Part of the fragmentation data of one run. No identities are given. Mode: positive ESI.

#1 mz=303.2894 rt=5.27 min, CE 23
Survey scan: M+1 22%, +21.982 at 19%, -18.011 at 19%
{237.1330, 1000} {62.0653, 501} {178.1583, 431}

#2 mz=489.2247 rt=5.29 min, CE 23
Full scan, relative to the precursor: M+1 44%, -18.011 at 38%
{489.2246, 1000} {88.9781, 34} {136.8411, 29} {354.8126, 27} {167.1720, 27} {63.9240, 27} {90.1096, 26} {241.1706, 26}

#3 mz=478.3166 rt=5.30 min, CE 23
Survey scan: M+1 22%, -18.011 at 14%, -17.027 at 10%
{115.0159, 1000} {466.0008, 924} {375.9294, 829}

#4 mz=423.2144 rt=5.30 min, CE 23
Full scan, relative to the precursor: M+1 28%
{423.2140, 1000} {171.1493, 50} {135.0137, 32} {381.6990, 26} {299.1907, 23}

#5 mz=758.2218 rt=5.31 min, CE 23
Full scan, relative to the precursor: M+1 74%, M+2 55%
{299.0617, 1000} {429.0886, 720} {503.1074, 657} {355.0700, 561} {415.0370, 471} {359.0286, 450} {281.0507, 284} {239.0950, 203} {184.0732, 198} {221.0845, 177} {295.1036, 119} {225.0432, 93} {341.0180, 92} {758.2231, 73} {167.0556, 70} {149.0449, 67} {355.0958, 37} {257.7984, 36}

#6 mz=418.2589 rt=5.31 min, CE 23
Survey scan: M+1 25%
{247.7199, 1000} {171.0139, 944} {80.1154, 926} {210.1200, 883} {125.8838, 802}

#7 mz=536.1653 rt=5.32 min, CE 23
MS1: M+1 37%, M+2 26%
{299.0615, 1000} {415.0359, 496} {503.1082, 387} {281.0503, 247} {320.2438, 190} {87.8818, 181} {88.9780, 174} {369.8594, 164}

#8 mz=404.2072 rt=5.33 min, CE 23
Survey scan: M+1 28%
{346.0088, 1000} {53.9220, 990} {350.7943, 984} {143.8875, 971} {143.0745, 917}

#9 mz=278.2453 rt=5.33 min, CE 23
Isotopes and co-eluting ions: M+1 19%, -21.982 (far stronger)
{278.2449, 1000} {62.0668, 51} {229.1738, 48}

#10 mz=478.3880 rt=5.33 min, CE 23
{478.3870, 1000} {230.8163, 66} {401.4498, 63} {130.8970, 61} {449.1168, 61} {105.8701, 60} {55.0051, 51}

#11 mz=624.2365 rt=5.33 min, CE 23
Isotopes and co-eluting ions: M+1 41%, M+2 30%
{184.0735, 1000} {221.0842, 453} {295.1024, 440} {88.9782, 337} {239.0954, 330} {391.2790, 318} {399.3775, 315}

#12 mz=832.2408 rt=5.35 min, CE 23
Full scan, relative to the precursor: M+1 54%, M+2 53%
{355.0701, 1000} {299.0619, 309} {184.0735, 275} {239.0951, 161} {429.0891, 135} {221.0848, 134} {415.0379, 124} {281.0511, 123} {503.1061, 106} {355.0957, 76} {468.2330, 61} {225.0440, 60} {713.7272, 59} {359.0297, 54} {278.0192, 51} {188.1362, 47} {166.0104, 47}

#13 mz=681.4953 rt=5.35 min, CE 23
{177.1122, 1000} {221.1390, 737} {184.0735, 539} {199.1256, 345} {341.3409, 252} {309.1901, 251} {353.2169, 241} {397.2444, 218} {520.9836, 192} {681.4965, 187} {488.1984, 184} {296.0309, 174} {634.6179, 173} {292.8400, 145}

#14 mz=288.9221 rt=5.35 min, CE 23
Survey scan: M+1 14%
{220.9351, 1000} {256.2633, 604} {90.9768, 336} {271.0665, 244} {133.9999, 243} {120.1409, 231} {135.0912, 225}

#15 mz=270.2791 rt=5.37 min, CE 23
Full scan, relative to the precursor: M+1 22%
{270.2790, 1000}

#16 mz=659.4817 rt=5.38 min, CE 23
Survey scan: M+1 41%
{177.1121, 1000} {221.1384, 745} {199.1254, 331} {353.2176, 256} {265.1642, 247} {341.3421, 245} {243.1509, 209} {397.2417, 167} {494.3079, 153} {138.9741, 151} {441.2662, 142}

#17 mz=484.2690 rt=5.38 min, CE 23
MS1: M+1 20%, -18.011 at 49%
{484.2744, 1000} {428.2878, 158} {135.9335, 150} {181.0768, 149} {381.9142, 139} {89.0597, 135} {227.1394, 131} {255.8403, 126} {181.0874, 126} {120.0995, 118} {126.9412, 115} {297.7695, 108}

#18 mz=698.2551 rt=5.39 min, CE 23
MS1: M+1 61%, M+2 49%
{184.0734, 1000} {295.1032, 811} {239.0946, 750} {369.1222, 704} {665.4609, 438} {225.0433, 437} {221.0842, 394} {299.0611, 292} {566.3528, 244} {472.7565, 236} {262.0789, 230} {82.0176, 227} {410.0455, 216} {100.0392, 216} {366.8800, 212} {297.8137, 208}

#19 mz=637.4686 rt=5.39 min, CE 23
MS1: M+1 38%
{133.0858, 1000} {177.1120, 645} {221.1378, 491} {199.1255, 340} {155.0993, 278} {184.0736, 262} {496.4084, 174} {265.1646, 160} {385.3675, 156} {341.3431, 154} {399.9268, 112} {379.1516, 109} {249.2770, 106} {435.0451, 102} {289.9291, 98}

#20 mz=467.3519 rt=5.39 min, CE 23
{467.3523, 1000} {295.3188, 33} {133.0857, 24} {102.0239, 22} {334.9354, 21} {449.3223, 20} {317.7656, 20} {184.0138, 19}

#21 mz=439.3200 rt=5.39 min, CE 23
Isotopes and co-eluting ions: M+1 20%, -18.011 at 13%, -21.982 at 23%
{439.3152, 1000} {353.2478, 129} {57.0699, 44} {73.0797, 42} {122.1233, 37} {83.9158, 37} {83.1129, 36}

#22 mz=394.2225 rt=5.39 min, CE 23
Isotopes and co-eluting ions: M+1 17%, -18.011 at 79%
{143.0033, 1000} {289.1214, 843} {80.0096, 839} {313.2408, 729}

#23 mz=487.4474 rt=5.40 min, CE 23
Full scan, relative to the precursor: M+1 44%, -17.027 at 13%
{445.2694, 1000} {469.1813, 601} {102.0286, 580} {97.9508, 538} {63.9642, 519}

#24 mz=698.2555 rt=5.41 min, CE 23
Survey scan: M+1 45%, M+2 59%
{184.0734, 1000} {239.0939, 781} {369.1220, 577} {657.6162, 490} {357.0732, 450} {164.1960, 448} {143.9922, 423} {148.1519, 408}

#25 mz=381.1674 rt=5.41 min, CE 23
{381.1671, 1000} {143.0897, 26} {87.0771, 25} {356.7466, 25} {169.0669, 25} {271.0691, 25} {150.0097, 23} {98.0969, 22} {116.9532, 21} {233.2536, 21}

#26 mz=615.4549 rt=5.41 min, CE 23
{133.0858, 1000} {177.1124, 675} {221.1388, 465} {199.1256, 401} {243.1523, 334} {175.0969, 170} {606.9435, 153} {155.0990, 150} {141.8798, 133} {265.1646, 129} {309.1915, 122} {258.0600, 114} {407.7710, 112} {140.1609, 106} {512.1365, 102} {250.9848, 101}

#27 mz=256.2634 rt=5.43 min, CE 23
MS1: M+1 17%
{256.2631, 1000}

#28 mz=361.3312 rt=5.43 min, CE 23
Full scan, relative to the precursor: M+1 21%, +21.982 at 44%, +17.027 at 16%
{65.9871, 1000} {237.2536, 943} {75.7830, 937} {88.1617, 888} {69.2229, 846}

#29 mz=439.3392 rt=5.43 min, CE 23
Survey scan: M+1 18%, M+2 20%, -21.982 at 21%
{439.3413, 1000} {353.2487, 24} {61.0083, 18} {353.9472, 18} {389.0768, 17} {118.1015, 17} {194.0224, 16} {185.0480, 16} {93.0427, 16}

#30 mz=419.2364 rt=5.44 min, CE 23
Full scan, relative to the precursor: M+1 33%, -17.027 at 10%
{202.0656, 1000} {363.1714, 993} {386.9734, 614} {78.0672, 600} {340.2037, 536} {239.7778, 516} {386.9423, 510} {72.9972, 492}

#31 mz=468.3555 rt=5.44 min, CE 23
{468.3551, 1000} {130.1632, 26} {230.9138, 25} {116.1446, 22}

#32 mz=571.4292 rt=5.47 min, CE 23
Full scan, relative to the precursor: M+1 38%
{133.0860, 1000} {177.1119, 794} {221.1387, 527} {199.1258, 198} {353.2186, 147} {428.7632, 135} {122.1503, 130} {535.2685, 127} {341.3438, 122} {198.8242, 120} {459.2840, 116} {154.9763, 115} {309.1901, 114} {457.8705, 111} {165.9867, 109}

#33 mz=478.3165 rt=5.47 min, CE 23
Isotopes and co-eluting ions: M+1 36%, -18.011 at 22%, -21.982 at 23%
{132.0442, 1000} {93.9646, 987} {50.9567, 950} {234.9460, 934}

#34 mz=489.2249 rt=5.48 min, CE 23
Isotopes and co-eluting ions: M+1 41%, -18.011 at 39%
{489.2250, 1000} {377.1865, 42} {418.9963, 38} {88.9780, 31} {393.4085, 31} {282.6982, 28} {75.0073, 27} {137.8428, 27} {84.8819, 26} {310.2121, 25} {138.0546, 24} {97.1155, 24} {400.9810, 23} {130.1342, 22}

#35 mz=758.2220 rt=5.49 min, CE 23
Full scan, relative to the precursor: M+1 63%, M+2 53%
{299.0616, 1000} {503.1075, 572} {429.0883, 555} {355.0699, 455} {415.0366, 450} {359.0288, 369} {281.0512, 261} {184.0733, 246} {239.0947, 207} {221.0847, 133} {167.0558, 108} {341.0187, 100} {149.0450, 77} {295.1037, 73} {225.0422, 65} {758.2225, 50} {489.0599, 31} {448.2970, 30}

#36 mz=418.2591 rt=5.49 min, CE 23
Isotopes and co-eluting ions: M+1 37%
{274.2238, 1000} {273.2216, 563} {387.0752, 498} {257.3030, 466} {155.0028, 451} {250.0611, 441}

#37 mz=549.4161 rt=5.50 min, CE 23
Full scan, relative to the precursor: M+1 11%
{133.0860, 1000} {177.1125, 1000} {406.2496, 527} {221.1390, 322} {265.1660, 265} {134.9092, 264} {276.1521, 203}

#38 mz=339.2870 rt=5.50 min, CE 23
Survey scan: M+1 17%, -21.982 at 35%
{339.2872, 1000} {322.3183, 8} {304.3096, 7} {245.9911, 5} {159.8484, 5}

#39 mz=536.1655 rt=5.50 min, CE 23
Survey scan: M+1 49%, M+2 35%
{299.0619, 1000} {395.3515, 907} {503.1083, 320} {202.0654, 245} {281.0527, 215} {104.1070, 212} {101.1132, 180} {380.9821, 168} {110.9789, 165} {73.9023, 153}

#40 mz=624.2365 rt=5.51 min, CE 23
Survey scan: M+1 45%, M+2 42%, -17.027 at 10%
{239.0940, 1000} {221.0851, 624} {141.0670, 534} {111.0838, 529} {184.0734, 448} {300.9602, 448} {344.3174, 446} {556.1023, 430} {71.9617, 400} {101.0285, 398}

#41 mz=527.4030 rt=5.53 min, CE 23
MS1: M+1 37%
{133.0860, 1000} {177.1119, 757} {415.2544, 356} {158.9146, 293}

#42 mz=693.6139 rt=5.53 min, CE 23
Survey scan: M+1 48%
{693.6135, 1000} {184.0732, 463} {185.0771, 45} {352.2843, 33} {595.3956, 30} {543.5565, 28} {186.1624, 28} {385.9487, 28} {549.9709, 26} {111.9845, 25}

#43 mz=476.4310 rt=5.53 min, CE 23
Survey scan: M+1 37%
{133.9901, 1000} {366.2715, 955} {180.0667, 930} {239.7669, 915} {99.1387, 904}

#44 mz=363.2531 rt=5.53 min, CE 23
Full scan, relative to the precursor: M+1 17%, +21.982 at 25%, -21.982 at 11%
{363.2502, 1000} {86.0602, 613} {233.0553, 383} {103.0864, 344} {136.0274, 326} {223.0052, 324} {61.9645, 300} {69.0247, 289} {293.9485, 287} {297.9144, 285} {72.0587, 269}

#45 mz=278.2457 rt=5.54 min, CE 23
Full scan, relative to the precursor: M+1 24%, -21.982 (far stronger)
{278.2448, 1000} {149.0236, 327} {78.0689, 136} {166.1199, 135} {76.9178, 128} {262.8169, 119} {208.9621, 114} {51.9380, 110}

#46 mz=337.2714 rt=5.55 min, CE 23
{337.2715, 1000} {156.9105, 46} {101.0615, 43} {114.9261, 42} {153.1679, 41} {214.0957, 41} {307.2769, 40} {239.9674, 40}

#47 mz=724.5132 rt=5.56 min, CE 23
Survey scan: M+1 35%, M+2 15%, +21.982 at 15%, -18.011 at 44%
{184.0730, 1000} {692.4845, 706} {202.0888, 263} {283.3182, 148} {98.9932, 128} {203.2166, 120}

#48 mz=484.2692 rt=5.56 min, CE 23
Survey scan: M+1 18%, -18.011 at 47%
{484.2744, 1000} {428.2858, 347} {467.3576, 294} {133.0859, 238} {385.3095, 184} {161.0947, 144} {265.8042, 141} {233.0758, 132}

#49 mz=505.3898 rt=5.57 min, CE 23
{89.0599, 1000} {133.0857, 989} {134.1006, 692} {181.8725, 683} {255.9360, 632}

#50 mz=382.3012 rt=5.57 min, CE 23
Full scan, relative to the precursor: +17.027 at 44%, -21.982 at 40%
{382.3014, 1000} {352.8915, 57} {163.1853, 48} {352.0632, 45}

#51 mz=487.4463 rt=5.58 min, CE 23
{469.1831, 1000} {101.0750, 831} {392.2598, 709} {338.2656, 674} {182.0293, 670} {165.1056, 649} {73.9024, 636} {451.3199, 620} {210.2487, 610} {295.9886, 599}

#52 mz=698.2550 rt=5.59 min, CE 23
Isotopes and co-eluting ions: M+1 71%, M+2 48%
{369.1218, 1000} {295.1037, 958} {311.2941, 631} {221.0843, 625} {184.0735, 514} {239.0954, 456} {299.0612, 365} {225.0425, 304} {537.1104, 281} {628.7715, 273} {227.2862, 253} {152.8531, 252} {589.3369, 238} {490.5485, 235} {475.0695, 235} {123.9853, 231} {151.8562, 221}

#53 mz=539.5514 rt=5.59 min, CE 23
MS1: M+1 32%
{72.0320, 1000} {359.3290, 989} {87.0319, 772} {120.8986, 758}

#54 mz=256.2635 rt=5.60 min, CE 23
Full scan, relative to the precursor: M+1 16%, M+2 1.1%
{256.2631, 1000}

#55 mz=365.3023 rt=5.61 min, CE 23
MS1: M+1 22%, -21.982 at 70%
{365.3026, 1000} {348.7799, 5}

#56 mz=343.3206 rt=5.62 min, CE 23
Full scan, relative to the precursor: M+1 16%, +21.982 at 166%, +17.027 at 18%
{334.3104, 1000} {179.8855, 943} {309.3630, 912} {238.7276, 854}

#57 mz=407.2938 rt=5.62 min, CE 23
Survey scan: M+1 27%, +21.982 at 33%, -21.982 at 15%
{407.2938, 1000} {177.9540, 8} {249.2337, 8} {215.9374, 7} {341.7280, 7}

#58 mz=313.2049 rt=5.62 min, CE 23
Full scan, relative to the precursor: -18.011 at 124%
{313.2061, 1000} {295.1948, 762} {171.8473, 272} {97.0446, 267} {170.2156, 264} {64.0459, 245} {61.0878, 243} {73.9733, 236}

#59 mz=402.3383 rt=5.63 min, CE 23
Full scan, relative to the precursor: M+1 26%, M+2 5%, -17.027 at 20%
{202.0655, 1000} {267.2677, 692} {381.2480, 647}

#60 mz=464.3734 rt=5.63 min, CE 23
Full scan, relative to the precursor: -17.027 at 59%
{164.8177, 1000} {177.1650, 983} {312.3336, 930}

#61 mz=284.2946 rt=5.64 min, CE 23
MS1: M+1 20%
{284.2946, 1000}

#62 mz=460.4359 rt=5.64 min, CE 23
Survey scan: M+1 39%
{270.8638, 1000} {258.1331, 941} {213.1989, 880} {306.7340, 794} {102.9308, 758} {158.9976, 756} {91.1262, 755} {142.9019, 716} {74.0443, 681}

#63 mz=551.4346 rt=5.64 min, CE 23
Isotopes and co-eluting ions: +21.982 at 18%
{313.2048, 1000} {295.1941, 671} {331.2164, 118} {551.4368, 83} {549.2632, 52} {216.0878, 42}

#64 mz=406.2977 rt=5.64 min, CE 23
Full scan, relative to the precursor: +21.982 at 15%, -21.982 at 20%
{406.2973, 1000} {346.9394, 27} {312.3307, 23} {54.0308, 22} {195.8655, 21} {181.9341, 20}

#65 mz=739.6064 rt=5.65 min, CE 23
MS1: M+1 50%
{184.0733, 1000} {412.3947, 464} {594.5449, 450} {393.0215, 430} {199.0080, 411} {349.9314, 398} {480.8283, 379}

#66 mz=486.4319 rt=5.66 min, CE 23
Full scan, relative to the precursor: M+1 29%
{429.2767, 1000} {125.1206, 961} {267.0471, 937} {451.8541, 898} {336.9354, 893} {432.7673, 888}

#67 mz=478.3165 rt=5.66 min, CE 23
{372.6951, 1000} {60.3016, 994} {181.3743, 956} {68.3277, 933} {97.5957, 918} {224.8045, 896} {88.4330, 887} {82.8226, 877} {286.4225, 863} {77.2876, 852} {70.7700, 844}

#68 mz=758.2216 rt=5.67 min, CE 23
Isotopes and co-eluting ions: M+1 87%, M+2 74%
{299.0617, 1000} {429.0886, 607} {503.1070, 577} {415.0363, 434} {355.0699, 425} {184.0732, 412} {359.0285, 391} {281.0512, 334} {239.0947, 266} {221.0848, 112} {295.1035, 109} {225.0428, 90} {149.0452, 86} {758.2224, 70} {167.0556, 51} {341.0189, 49} {723.5928, 39} {339.0953, 33}

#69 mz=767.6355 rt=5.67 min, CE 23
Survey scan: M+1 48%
{184.0736, 1000} {175.1329, 729} {117.0912, 537} {483.3553, 483} {188.0334, 291} {233.1748, 289} {171.1809, 285} {234.7324, 270} {138.0481, 265} {156.8379, 240}

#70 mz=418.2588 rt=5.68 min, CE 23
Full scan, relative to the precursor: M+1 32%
{255.0515, 1000} {103.9556, 902} {255.1785, 828} {188.9309, 799} {178.9799, 742} {118.8951, 735} {115.8901, 730} {151.8731, 687}

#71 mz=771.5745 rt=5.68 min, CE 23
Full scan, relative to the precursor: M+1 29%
{184.0734, 1000} {703.3737, 760} {728.3053, 439} {691.5933, 413} {219.7827, 367} {243.2820, 361} {488.7034, 351} {181.9774, 342}

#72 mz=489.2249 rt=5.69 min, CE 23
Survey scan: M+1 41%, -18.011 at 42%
{489.2249, 1000} {202.0658, 48} {377.1869, 41} {433.2508, 36} {400.9868, 26} {81.0402, 25} {105.1011, 23} {54.0446, 22} {63.9777, 22} {75.0775, 21}

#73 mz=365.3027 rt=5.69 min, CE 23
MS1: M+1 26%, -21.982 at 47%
{159.1162, 1000} {82.8935, 902} {209.1481, 857} {179.8980, 802} {212.7741, 734} {133.8575, 708} {291.3182, 684}

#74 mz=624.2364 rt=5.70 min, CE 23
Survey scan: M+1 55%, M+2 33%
{184.0733, 1000} {295.1033, 749} {221.0845, 648} {111.9106, 528} {73.0453, 524} {169.9114, 494} {159.0182, 478}

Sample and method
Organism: Homo sapiens
Instrument: Thermo Orbitrap Exploris 240
Time: 24 hours post infection
Treatment: HCMV infection (TB40/E-GFP)
Strain: HFF-hTERT fibroblasts
Material: cultured fibroblast cells
Dataset: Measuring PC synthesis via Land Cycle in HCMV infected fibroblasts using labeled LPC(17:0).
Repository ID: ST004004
